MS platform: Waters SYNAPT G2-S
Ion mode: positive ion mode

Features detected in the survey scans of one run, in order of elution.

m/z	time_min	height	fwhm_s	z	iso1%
141.102	0.93	1.4e3	5	-	-
247.129	0.93	1.3e3	4	-	-
270.111	0.93	1.3e3	8	-	-
163.050	0.93	1.2e3	3	-	-
488.174	0.93	1.0e3	4	-	-
371.056	0.93	7.2e2	11	-	-
506.186	0.93	7.0e2	5	-	-
230.046	0.93	6.6e2	3	-	-
224.093	0.93	4.7e2	6	-	-
421.084	0.95	5.3e3	4	-	-
163.061	0.95	4.3e3	3	-	-
286.140	0.95	4.1e3	4	-	-
259.075	0.95	4.0e3	5	-	-
221.092	0.95	2.9e3	3	-	-
158.081	0.95	2.5e3	6	-	-
370.073	0.95	2.3e3	3	-	-
228.085	0.95	2.1e3	5	-	-
483.085	0.95	2.1e3	7	-	-
348.069	0.95	2.0e3	11	-	-
186.076	0.95	1.7e3	5	-	-
225.086	0.95	1.7e3	4	-	-
621.141	0.95	1.5e3	8	-	-
162.077	0.95	1.2e3	5	-	-
180.065	0.95	1.0e3	8	-	-
355.064	0.95	8.7e2	4	-	-
165.103	0.95	7.3e2	6	-	-
190.052	0.95	7.1e2	5	-	-
326.074	0.95	6.3e2	8	-	-
291.155	0.95	6.3e2	8	-	-
192.052	0.95	5.8e2	4	-	-
330.119	0.95	4.4e2	8	-	-
177.033	0.95	3.3e2	6	-	-
304.102	0.96	6.1e3	4	-	-
128.071	0.96	5.7e3	4	-	-
370.171	0.96	3.0e3	3	-	-
226.119	0.96	3.0e3	5	-	-
139.050	0.96	1.7e3	4	-	-
141.019	0.96	1.6e3	4	-	-
242.158	0.96	1.6e3	21	-	-
224.055	0.96	1.1e3	6	-	-
564.082	0.96	1.0e3	4	-	-
296.079	0.96	9.6e2	6	-	-
389.166	0.96	9.3e2	5	-	-
313.151	0.96	7.1e2	5	-	-
430.133	0.96	4.8e2	5	-	-
299.065	0.96	4.2e2	8	-	-
328.102	0.96	4.0e2	7	-	-
283.139	0.98	7.4e3	6	1	17
198.075	0.98	2.8e3	9	-	-
295.079	0.98	2.6e3	3	-	-
199.057	0.98	2.2e3	3	-	-
261.054	0.98	1.5e3	5	-	-
515.208	0.98	1.4e3	5	-	-
196.097	0.98	1.3e3	5	-	-
178.098	0.98	1.1e3	7	-	-
296.065	0.98	1.0e3	3	-	-
548.109	0.98	9.1e2	7	-	-
312.127	0.98	7.3e2	7	-	-
243.043	0.98	6.8e2	6	-	-
266.069	0.98	6.8e2	6	-	-
369.041	0.98	5.2e2	11	-	-
122.060	1.00	7.6e3	4	-	-
215.139	1.00	6.0e3	4	-	-
229.118	1.00	5.8e3	7	-	-
178.090	1.00	5.5e3	4	-	-
185.092	1.00	4.7e3	3	-	-
167.081	1.00	3.1e3	4	-	-
133.032	1.00	2.7e3	3	-	-
185.056	1.00	2.4e3	4	-	-
194.081	1.00	2.2e3	3	-	-
149.071	1.00	2.2e3	4	-	-
347.156	1.00	1.9e3	4	-	-
168.065	1.00	1.6e3	4	-	-
211.107	1.00	1.6e3	9	-	-
168.029	1.00	1.3e3	3	-	-
166.073	1.00	1.2e3	5	-	-
202.053	1.00	1.1e3	8	-	-
254.104	1.00	6.5e2	5	-	-
193.097	1.00	4.1e2	6	-	-
259.165	1.01	4.0e3	3	-	-
359.038	1.01	3.2e3	5	-	-
244.154	1.01	2.5e3	5	-	-
145.050	1.01	2.4e3	4	-	-
104.071	1.01	2.4e3	4	-	-
343.064	1.01	2.2e3	4	-	-
311.134	1.01	2.2e3	6	-	-
132.102	1.01	2.0e3	4	-	-
407.115	1.01	1.4e3	6	-	-
270.097	1.01	1.1e3	11	-	-
282.133	1.01	1.1e3	4	-	-
156.113	1.01	7.5e2	6	-	-
367.170	1.01	6.8e2	6	-	-
300.144	1.01	5.9e2	5	-	-
163.123	1.01	5.7e2	6	-	-
172.097	1.03	7.6e3	4	-	-
130.086	1.03	7.2e3	5	-	-
361.208	1.03	4.8e3	3	-	-
126.091	1.03	4.8e3	4	-	-
223.144	1.03	4.6e3	4	-	-
225.123	1.03	4.2e3	4	-	-
305.090	1.03	3.4e3	3	-	-
249.123	1.03	2.8e3	4	-	-
311.124	1.03	2.7e3	6	-	-
289.116	1.03	2.1e3	3	-	-
210.076	1.03	1.9e3	4	-	-
340.063	1.03	1.8e3	4	-	-
402.145	1.03	1.8e3	4	-	-
179.118	1.03	1.6e3	4	-	-
298.091	1.03	1.4e3	7	-	-
348.051	1.03	1.3e3	7	-	-
185.043	1.03	1.2e3	4	-	-
332.078	1.03	8.8e2	9	-	-
314.067	1.03	7.7e2	6	-	-
229.032	1.03	7.7e2	4	-	-
128.107	1.03	7.3e2	3	-	-
319.065	1.03	5.7e2	3	-	-
164.108	1.03	4.8e2	4	-	-
330.040	1.03	4.7e2	10	-	-
150.055	1.05	6.7e3	3	-	-
146.060	1.05	4.4e3	4	-	-
151.061	1.05	3.4e3	3	-	-
237.087	1.05	3.0e3	4	-	-
154.086	1.05	2.1e3	7	-	-
286.092	1.05	1.5e3	8	-	-
121.065	1.05	1.4e3	6	-	-
287.074	1.05	1.3e3	4	-	-
137.070	1.05	1.3e3	17	-	-
134.027	1.05	1.3e3	6	-	-
107.049	1.05	1.1e3	3	-	-
383.077	1.05	5.4e2	5	-	-
266.088	1.05	3.5e2	11	-	-
186.076	1.07	3.9e3	5	-	-
215.103	1.07	2.1e3	5	-	-
659.111	1.07	1.8e3	4	-	-
170.093	1.07	1.7e3	5	-	-
203.085	1.07	1.4e3	4	-	-
140.034	1.07	1.1e3	10	-	-
218.102	1.07	9.6e2	4	-	-
197.092	1.07	9.3e2	3	-	-
202.108	1.07	7.5e2	12	-	-
258.096	1.07	3.9e2	11	-	-
174.886	1.07	3.8e2	8	-	-
249.873	1.07	3.4e2	11	-	-
300.154	1.07	3.4e2	8	-	-
174.055	1.08	3.5e3	4	-	-
144.066	1.08	2.1e3	6	-	-
616.255	1.08	1.9e3	5	-	-
135.030	1.08	1.6e3	4	-	-
150.103	1.08	9.4e2	6	-	-
196.097	1.11	7.2e3	5	-	-
108.044	1.11	5.2e3	6	-	-
168.065	1.11	4.4e3	5	-	-
110.060	1.11	4.0e3	6	-	-
158.081	1.11	3.7e3	5	-	-
132.102	1.11	3.4e3	5	-	-
302.182	1.11	2.9e3	4	-	-
282.908	1.11	2.2e3	4	-	-
206.996	1.11	1.5e3	4	-	-
110.035	1.11	7.4e2	5	-	-
369.116	1.11	6.4e2	7	-	-
159.028	1.11	5.4e2	8	-	-
143.034	1.11	4.7e2	9	-	-
492.255	1.11	4.2e2	6	-	-
109.028	1.11	3.4e2	15	-	-
195.077	1.13	6.0e3	3	-	-
343.161	1.13	2.4e3	5	-	-
125.071	1.13	1.7e3	5	-	-
514.082	1.13	9.2e2	5	1	31
250.074	1.13	7.5e2	9	-	-
341.070	1.13	5.6e2	12	-	-
282.099	1.13	4.8e2	10	-	-
508.734	1.13	4.2e2	5	-	-
231.081	1.13	3.4e2	6	-	-
233.113	1.15	6.9e3	6	-	-
187.108	1.15	5.4e3	4	-	-
114.066	1.15	3.1e3	4	-	-
126.055	1.15	2.1e3	7	-	-
244.129	1.15	1.4e3	8	-	-
188.092	1.15	1.4e3	8	-	-
255.098	1.15	9.9e2	7	-	-
143.082	1.15	9.7e2	4	-	-
146.082	1.15	8.2e2	6	-	-
118.086	1.15	8.0e2	4	-	-
159.077	1.15	5.1e2	6	-	-
442.098	1.15	5.0e2	4	-	-
145.050	1.16	5.9e3	4	1	6
127.123	1.16	1.7e3	4	-	-
198.124	1.16	1.6e3	6	-	-
167.032	1.16	1.3e3	8	-	-
261.144	1.16	1.0e3	5	-	-
321.082	1.16	8.5e2	5	-	-
164.036	1.16	5.2e2	6	-	-
167.118	1.16	5.0e2	6	-	-
273.109	1.16	3.5e2	6	-	-
199.108	1.18	7.9e3	4	-	-
148.039	1.18	5.4e3	6	-	-
215.139	1.18	5.0e3	4	-	-
115.087	1.18	5.0e3	4	-	-
258.133	1.18	4.4e3	7	-	-
255.074	1.18	4.1e3	4	1	15
193.100	1.18	3.6e3	4	-	-
200.103	1.18	2.6e3	5	-	-
230.139	1.18	2.4e3	8	1	20
129.103	1.18	1.9e3	5	-	-
171.113	1.18	1.7e3	6	-	-
432.151	1.18	1.4e3	4	-	-
302.067	1.18	1.3e3	4	-	-
204.124	1.18	1.2e3	5	-	-
139.087	1.18	1.2e3	4	-	-
212.054	1.18	1.2e3	6	-	-
316.136	1.18	1.0e3	4	-	-
430.156	1.18	7.8e2	8	-	-
397.112	1.18	6.2e2	4	-	-
318.042	1.18	5.9e2	5	-	-
155.118	1.18	4.9e2	6	-	-
332.110	1.18	4.8e2	5	-	-
315.117	1.18	3.2e2	5	-	-
209.129	1.20	7.3e3	3	-	-
198.076	1.20	7.0e3	4	1	11
160.097	1.20	5.5e3	5	-	-
382.150	1.20	2.9e3	5	1	19
294.155	1.20	2.4e3	19	-	-
146.060	1.20	2.1e3	4	-	-
483.119	1.20	1.8e3	5	-	-
242.113	1.20	1.3e3	6	-	-
253.081	1.20	1.2e3	3	-	-
237.087	1.20	1.0e3	4	-	-
260.198	1.20	8.9e2	6	-	-
284.125	1.20	8.9e2	6	-	-
302.135	1.20	8.3e2	16	-	-
295.162	1.20	8.1e2	5	-	-
230.077	1.20	7.5e2	3	-	-
385.113	1.20	7.0e2	4	-	-
287.076	1.20	5.6e2	8	-	-
325.099	1.20	4.3e2	9	-	-
205.053	1.21	3.8e3	4	-	-
222.079	1.21	3.4e3	4	-	-
170.045	1.21	3.0e3	6	-	-
147.045	1.21	2.6e3	4	-	-
313.150	1.21	2.5e3	5	-	-
152.056	1.21	2.0e3	4	-	-
137.060	1.21	1.8e3	7	-	-
166.086	1.21	1.7e3	5	-	-
156.113	1.21	1.5e3	5	-	-
198.087	1.21	1.0e3	3	-	-
114.055	1.21	9.9e2	13	-	-
185.129	1.21	9.8e2	9	-	-
287.069	1.21	9.8e2	4	-	-
327.102	1.21	9.6e2	7	-	-
206.117	1.21	8.3e2	5	-	-
141.066	1.21	3.3e2	6	-	-
314.135	1.21	3.2e2	9	-	-
265.085	1.23	6.9e3	4	1	13
230.113	1.23	5.5e3	4	1	9
343.161	1.23	3.2e3	6	-	-
169.061	1.23	3.0e3	5	-	-
100.076	1.23	2.6e3	16	-	-
219.080	1.23	2.2e3	6	-	-
218.102	1.23	2.2e3	5	-	-
158.118	1.23	2.0e3	8	-	-
240.086	1.23	1.7e3	5	-	-
235.108	1.23	1.1e3	3	-	-
529.223	1.23	6.1e2	4	-	-
129.055	1.23	5.5e2	6	-	-
192.033	1.25	7.3e3	3	-	-
173.092	1.25	6.8e3	3	-	-
127.087	1.25	6.2e3	3	-	-
240.036	1.25	5.3e3	3	-	-
232.129	1.25	5.2e3	3	-	-
289.049	1.25	4.5e3	4	-	-
301.139	1.25	3.6e3	5	-	-
243.044	1.25	3.2e3	4	-	-
307.059	1.25	3.2e3	3	-	-
122.027	1.25	3.2e3	6	-	-
237.124	1.25	3.1e3	4	-	-
214.017	1.25	1.6e3	3	-	-
110.060	1.25	1.5e3	4	-	-
303.071	1.25	1.5e3	4	-	-
137.045	1.25	1.4e3	4	-	-
271.039	1.25	1.4e3	4	-	-
186.022	1.25	1.2e3	9	-	-
261.055	1.25	9.7e2	8	-	-
321.080	1.25	9.5e2	3	-	-
304.102	1.25	9.2e2	6	-	-
477.740	1.25	8.8e2	3	-	-
119.016	1.25	8.6e2	5	-	-
322.186	1.25	5.6e2	4	-	-
227.102	1.25	5.5e2	4	-	-
175.087	1.27	5.7e3	3	-	-
260.149	1.27	4.6e3	4	-	-
212.103	1.27	4.4e3	4	-	-
315.064	1.27	4.0e3	4	-	-
291.083	1.27	3.3e3	5	-	-
149.071	1.27	3.0e3	5	-	-
283.129	1.27	2.7e3	6	-	-
456.207	1.28	5.1e3	5	1	16
168.066	1.28	3.8e3	5	-	-
333.115	1.28	1.5e3	5	-	-
156.078	1.28	7.3e2	13	-	-
305.108	1.28	6.7e2	7	-	-
494.162	1.28	6.4e2	4	-	-
422.248	1.28	4.2e2	10	-	-
226.069	1.30	5.1e3	3	-	-
162.022	1.30	3.2e3	5	-	-
167.118	1.30	2.2e3	4	-	-
414.199	1.30	1.5e3	4	-	-
384.187	1.30	1.0e3	4	-	-
327.117	1.30	9.6e2	9	-	-
339.069	1.30	9.1e2	4	-	-
291.100	1.30	4.7e2	6	-	-
195.076	1.32	5.3e3	3	-	-
228.086	1.32	2.2e3	7	-	-
121.065	1.32	1.6e3	5	-	-
357.178	1.32	1.4e3	6	-	-
315.165	1.32	1.4e3	9	-	-
341.048	1.32	1.3e3	6	-	-
124.041	1.32	7.3e2	7	-	-
126.022	1.32	6.2e2	6	-	-
187.108	1.33	6.1e3	5	-	-
162.055	1.33	5.6e3	5	1	12
161.071	1.33	5.1e3	5	-	-
160.076	1.33	5.1e3	5	-	-
293.114	1.33	3.5e3	5	-	-
325.139	1.33	2.8e3	7	-	-
399.125	1.33	2.5e3	6	-	-
244.129	1.33	2.4e3	7	-	-
188.091	1.33	2.3e3	5	-	-
147.044	1.33	1.9e3	6	-	-
258.109	1.33	1.5e3	4	-	-
179.070	1.33	1.4e3	7	-	-
327.166	1.33	1.4e3	12	-	-
125.071	1.33	1.4e3	13	-	-
289.088	1.33	1.3e3	9	-	-
171.077	1.33	1.3e3	6	-	-
177.066	1.33	9.3e2	9	-	-
217.064	1.33	8.4e2	5	-	-
169.097	1.33	7.9e2	5	-	-
412.083	1.33	6.8e2	5	-	-
296.160	1.35	3.9e3	8	-	-
145.050	1.35	2.9e3	5	-	-
167.070	1.35	2.5e3	6	-	-
209.128	1.35	1.7e3	7	-	-
299.161	1.35	1.5e3	8	-	-
181.063	1.35	1.4e3	4	-	-
178.098	1.35	1.2e3	8	-	-
206.093	1.35	7.8e2	9	-	-
141.066	1.35	6.9e2	6	-	-
239.101	1.38	7.9e3	5	-	-
210.076	1.38	7.3e3	5	-	-
217.118	1.38	5.5e3	5	-	-
175.108	1.38	4.9e3	5	-	-
584.267	1.38	4.1e3	5	-	-
211.108	1.38	4.0e3	8	-	-
139.087	1.38	3.6e3	5	-	-
286.176	1.38	3.4e3	6	-	-
217.191	1.38	3.3e3	8	-	-
310.176	1.38	2.9e3	8	-	-
135.030	1.38	2.6e3	6	-	-
185.092	1.38	2.6e3	5	-	-
130.086	1.38	2.5e3	5	-	-
171.113	1.38	2.3e3	5	-	-
191.082	1.38	2.1e3	6	-	-
313.150	1.38	2.0e3	10	-	-
129.102	1.38	1.9e3	9	-	-
109.028	1.38	1.8e3	7	-	-
194.081	1.38	1.6e3	11	-	-
247.074	1.38	1.4e3	10	-	-
271.138	1.38	9.8e2	7	-	-
240.134	1.38	9.7e2	7	-	-
165.066	1.38	9.1e2	17	-	-
434.162	1.38	7.3e2	6	-	-
196.097	1.40	5.9e3	6	-	-
511.250	1.40	5.8e3	7	-	-
251.102	1.40	4.7e3	7	-	-
136.039	1.40	4.5e3	6	-	-
170.081	1.40	4.0e3	6	-	-
301.085	1.40	4.0e3	3	-	-
174.092	1.40	2.8e3	8	-	-
198.112	1.40	2.8e3	5	-	-
382.112	1.40	2.6e3	3	-	-
241.118	1.40	2.1e3	8	-	-
144.048	1.40	2.1e3	5	-	-
180.113	1.40	2.0e3	8	-	-
168.102	1.40	2.0e3	5	-	-
304.150	1.40	1.5e3	7	-	-
214.119	1.40	1.5e3	8	-	-
159.077	1.40	1.3e3	7	-	-
270.095	1.40	1.2e3	17	-	-
141.055	1.40	1.2e3	11	-	-
372.187	1.40	1.2e3	7	-	-
148.076	1.40	8.4e2	11	-	-
250.093	1.41	7.3e3	5	-	-
268.166	1.41	7.1e3	6	-	-
118.086	1.41	6.8e3	5	-	-
230.103	1.41	5.1e3	4	-	-
598.282	1.41	5.1e3	5	-	-
179.049	1.41	3.8e3	6	-	-
272.112	1.41	3.1e3	6	-	-
162.022	1.41	2.4e3	10	-	-
198.124	1.41	2.2e3	6	-	-
